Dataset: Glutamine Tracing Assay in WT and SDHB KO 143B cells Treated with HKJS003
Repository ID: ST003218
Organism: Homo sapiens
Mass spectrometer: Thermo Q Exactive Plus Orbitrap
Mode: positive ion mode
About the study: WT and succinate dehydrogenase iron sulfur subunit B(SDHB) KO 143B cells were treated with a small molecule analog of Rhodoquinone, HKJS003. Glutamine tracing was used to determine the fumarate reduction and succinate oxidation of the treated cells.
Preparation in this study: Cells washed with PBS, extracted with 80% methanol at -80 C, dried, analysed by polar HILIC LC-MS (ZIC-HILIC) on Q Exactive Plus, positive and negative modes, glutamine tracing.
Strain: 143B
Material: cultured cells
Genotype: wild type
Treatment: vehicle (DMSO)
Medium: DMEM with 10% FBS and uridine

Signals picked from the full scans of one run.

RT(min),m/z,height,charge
7.85,251.017,2.0e5,-
7.85,196.064,1.9e5,-
7.85,180.062,1.7e5,-
7.85,317.025,1.7e5,-
7.85,436.084,1.7e5,-
7.85,98.061,1.6e5,-
7.85,390.106,1.5e5,-
7.85,143.082,1.5e5,-
7.85,330.097,1.4e5,-
7.85,121.063,1.4e5,-
7.85,190.108,1.3e5,-
7.85,295.044,1.2e5,-
7.85,230.045,1.1e5,-
7.85,437.082,8.7e4,-
7.85,253.013,7.8e4,-
7.85,219.027,7.3e4,-
7.85,458.066,7.2e4,-
7.85,167.082,6.7e4,-
7.85,179.037,6.5e4,-
7.85,154.990,6.4e4,-
7.85,422.106,6.1e4,-
7.85,101.116,6.0e4,-
7.85,158.165,6.0e4,-
7.85,163.054,5.8e4,-
7.85,97.085,5.6e4,-
7.85,474.256,5.3e4,-
7.85,75.058,5.3e4,-
7.85,142.134,4.8e4,-
7.85,172.986,4.5e4,-
7.87,214.012,2.7e5,-
7.87,401.214,2.3e5,-
7.87,414.102,2.3e5,1
7.87,351.069,2.0e5,-
7.87,216.008,1.6e5,-
7.87,139.988,1.5e5,-
7.87,140.986,1.3e5,-
7.87,407.076,1.3e5,-
7.87,206.991,1.1e5,-
7.87,308.115,1.1e5,-
7.87,217.067,1.1e5,-
7.87,396.129,9.7e4,-
7.87,173.041,8.8e4,-
7.87,295.151,8.7e4,-
7.87,373.208,7.3e4,-
7.87,193.134,6.5e4,-
7.87,163.112,4.9e4,-
7.87,220.118,4.3e4,-
7.90,219.134,3.5e5,-
7.90,144.982,3.1e5,-
7.90,309.129,1.8e5,-
7.90,375.199,1.5e5,-
7.90,95.086,1.0e5,-
7.90,441.157,7.9e4,-
7.90,310.176,7.2e4,-
7.90,156.981,7.0e4,-
7.90,241.180,7.0e4,-
7.90,666.132,6.5e4,-
7.90,215.010,5.5e4,-
7.92,399.138,3.4e5,-
7.92,468.141,2.7e5,-
7.92,421.132,2.1e5,-
7.92,338.051,1.7e5,-
7.92,178.059,1.5e5,-
7.92,111.075,9.7e4,-
7.92,540.178,9.7e4,-
7.92,157.074,8.7e4,-
7.92,83.086,6.3e4,-
7.92,171.102,5.1e4,-
7.95,136.048,1.0e5,-
7.95,97.992,8.6e4,-
7.95,158.986,8.0e4,-
7.97,595.154,2.4e5,-
7.97,164.120,1.0e5,-
7.99,408.637,2.2e5,-
7.99,157.989,1.9e5,-
7.99,151.035,1.4e5,-
7.99,158.137,8.6e4,-
8.02,258.072,3.0e5,-
8.02,277.084,2.9e5,-
8.02,258.144,2.8e5,-
8.02,258.169,2.2e5,-
8.02,156.991,2.1e5,-
8.02,537.697,1.9e5,-
8.02,131.086,1.2e5,-
8.02,279.094,1.0e5,-
8.04,534.187,3.7e5,-
8.04,166.027,1.5e5,-
8.04,120.081,1.1e5,-
8.04,185.165,9.7e4,-
8.04,97.108,8.6e4,-
8.06,405.635,2.8e5,-
8.06,445.163,2.5e5,-
8.06,71.073,2.2e5,-
8.06,658.742,2.1e5,-
8.06,663.239,1.7e5,-
8.06,140.011,1.5e5,-
8.09,469.198,3.3e5,-
8.09,530.191,2.6e5,-
8.09,398.646,2.4e5,-
8.09,748.282,1.8e5,-
8.09,71.072,1.7e5,-
8.09,100.564,1.2e5,-
8.09,87.079,1.1e5,-
8.11,662.209,3.5e5,-
8.11,98.983,2.2e5,-
8.11,225.173,1.3e5,-
8.13,258.245,3.1e5,-
8.13,125.082,2.1e5,-
8.13,194.085,1.8e5,-
8.16,258.156,2.7e5,-
8.16,230.096,1.6e5,-
8.18,112.095,1.2e5,-
8.23,90.063,2.7e5,-
8.23,174.128,2.2e5,-
8.25,176.093,3.0e5,-
8.25,91.059,2.8e5,-
8.25,73.790,1.9e5,-
8.28,272.172,3.3e5,-
8.28,134.064,3.3e5,-
8.28,112.071,2.9e5,-
8.28,151.084,2.6e5,-
8.28,106.082,1.5e5,-
8.30,73.790,2.7e5,-
8.30,232.065,2.1e5,-
8.30,128.071,1.7e5,-
8.30,118.089,1.4e5,-
8.32,251.034,2.4e5,-
8.32,516.167,1.8e5,-
8.35,217.083,3.3e5,-
8.35,159.149,2.7e5,-
8.35,365.175,2.5e5,-
8.35,372.319,1.0e5,-
8.37,686.099,3.6e5,-
8.39,100.030,1.7e5,-
8.42,175.066,2.8e5,-
8.42,169.986,2.5e5,-
8.42,169.058,1.9e5,-
8.42,329.149,1.9e5,-
8.42,482.217,1.7e5,-
8.42,203.223,9.7e4,-
8.42,760.221,8.9e4,-
8.42,211.200,8.8e4,-
8.44,146.165,3.1e5,-
8.44,250.051,3.1e5,-
8.44,218.067,2.0e5,-
8.44,135.055,1.6e5,-
8.44,129.139,1.1e5,-
8.44,152.107,1.0e5,-
8.44,132.066,9.2e4,-
8.46,217.070,3.0e5,-
8.46,191.068,2.9e5,-
8.46,212.053,2.5e5,-
8.46,177.078,2.3e5,-
8.46,178.059,2.1e5,-
8.46,117.066,1.3e5,-
8.46,204.134,1.2e5,-
8.46,351.119,1.0e5,-
8.46,235.129,8.3e4,-
8.46,170.096,8.2e4,-
8.46,233.077,7.9e4,-
8.49,246.181,3.3e5,-
8.49,156.991,1.5e5,-
8.49,298.957,1.2e5,-
8.49,267.098,1.1e5,-
8.49,241.143,7.0e4,-
8.49,612.184,5.8e4,-
8.49,154.990,5.1e4,-
8.51,199.015,9.2e4,-
8.51,358.069,6.2e4,-
8.51,79.022,4.8e4,-
8.54,202.180,1.0e5,-
8.54,120.045,9.4e4,-
8.54,158.986,6.7e4,-
8.54,163.054,5.7e4,-
8.56,151.063,3.1e5,-
8.56,642.174,1.7e5,1
8.56,72.045,1.1e5,-
8.56,357.072,8.6e4,-
8.56,166.065,8.0e4,-
8.56,134.118,5.7e4,-
8.58,334.079,2.5e5,-
8.58,88.022,1.6e5,-
8.58,276.156,1.4e5,-
8.58,637.157,1.4e5,-
8.58,156.070,1.1e5,-
8.58,126.128,1.0e5,-
8.58,348.044,1.0e5,-
8.58,301.187,9.6e4,-
8.58,174.149,8.1e4,-
8.58,101.116,7.7e4,-
8.58,665.151,4.5e4,-
8.61,133.054,3.3e5,-
8.61,352.062,3.2e5,-
8.61,621.190,2.4e5,1
8.61,620.192,2.1e5,-
8.61,155.081,2.0e5,-
8.61,108.084,1.2e5,-
8.61,428.276,9.7e4,-
8.61,199.133,8.7e4,-
8.61,241.180,8.2e4,-
